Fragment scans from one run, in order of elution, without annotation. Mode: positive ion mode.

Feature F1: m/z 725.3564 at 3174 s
715.987 100
716.752 68
591.143 66
694.662 18
672.207 17
707.655 16
221.234 15
177.208 14
265.199 14
339.396 14
251.736 13
273.912 12
354.912 12
398.812 12
592.131 12
309.161 12
383.333 11
706.889 11

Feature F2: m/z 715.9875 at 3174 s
591.027 100
694.152 55
582.565 43
383.440 37
221.282 35
515.947 32
339.160 26
229.772 23
485.845 22
265.216 20
646.935 19
177.145 19
354.794 18
273.032 18
671.836 17
376.816 17
641.227 16
638.583 15

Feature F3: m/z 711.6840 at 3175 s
703.248 100
590.964 36
591.645 25
659.369 19
363.985 18
681.241 16
341.981 15
357.257 15
221.241 15
251.755 12
273.709 12
385.971 11
177.126 10
265.194 10
694.702 10
295.800 9
407.986 9
693.736 8

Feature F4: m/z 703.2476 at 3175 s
591.106 100
341.951 35
273.830 32
659.098 27
363.809 25
659.710 24
319.936 23
221.174 21
357.321 21
524.698 20
353.198 20
265.181 19
295.731 18
177.159 17
582.437 17
309.339 17
568.737 16
681.652 16

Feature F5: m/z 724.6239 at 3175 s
591.131 100
715.999 53
716.767 40
672.251 28
694.278 26
377.150 23
339.272 23
177.176 22
354.708 19
251.875 18
715.250 17
383.300 17
273.795 16
265.259 16
515.798 15
582.427 15
353.330 14
707.709 14

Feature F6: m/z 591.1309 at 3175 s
582.562 100
547.062 80
229.802 43
287.225 40
360.827 34
569.555 33
538.621 31
309.320 26
339.875 26
502.755 23
273.958 22
133.071 22
560.217 22
404.939 21
354.115 19
177.127 18
573.480 17
516.405 16

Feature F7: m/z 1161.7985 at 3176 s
1133.302 100
1045.324 60
602.484 55
881.413 53
1132.681 53
1133.927 41
1129.657 38
537.416 35
1115.922 34
1114.511 30
580.341 29
689.611 27
1142.056 24
1140.485 19
1155.468 19
539.633 17
466.332 17
1135.413 16

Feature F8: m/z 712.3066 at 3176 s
703.082 100
591.164 45
703.760 40
659.171 13
363.817 10
681.258 9
221.249 9
357.213 9
177.215 9
694.663 9
385.915 8
407.839 8
313.299 7
265.149 7
309.198 7
229.752 6
341.771 6
592.110 5

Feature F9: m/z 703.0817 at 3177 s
591.104 100
363.922 52
251.731 39
357.303 39
341.925 34
681.091 33
386.056 32
659.075 25
221.024 23
319.774 17
273.861 16
309.269 15
364.692 15
317.692 14
679.436 13
397.364 13
383.791 12
207.818 11

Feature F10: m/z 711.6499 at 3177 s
703.024 100
591.136 67
703.700 52
363.989 29
659.227 25
341.932 24
681.119 20
357.349 20
251.903 19
592.122 19
313.301 17
295.865 17
221.233 16
309.288 15
694.250 15
265.229 14
273.840 14
681.748 13

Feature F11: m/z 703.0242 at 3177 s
591.139 100
363.740 57
309.237 35
251.882 35
295.811 32
681.225 26
692.275 22
582.474 21
450.282 20
397.390 20
659.127 19
341.715 19
547.214 19
339.973 18
313.253 18
317.832 17
265.138 17
493.897 16

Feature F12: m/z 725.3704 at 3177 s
715.980 100
591.138 63
716.743 49
221.209 16
694.240 14
339.380 13
672.205 11
354.801 10
273.777 10
707.757 10
229.818 9
383.238 9
592.044 9
377.093 8
663.298 8
177.152 8
265.259 8
516.008 7

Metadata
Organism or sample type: Halalkaliarchaeum desulfuricum
Mass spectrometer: LTQ XL
Material: archaeal biomass lipid extract
Setting: hypersaline lake isolate
Title: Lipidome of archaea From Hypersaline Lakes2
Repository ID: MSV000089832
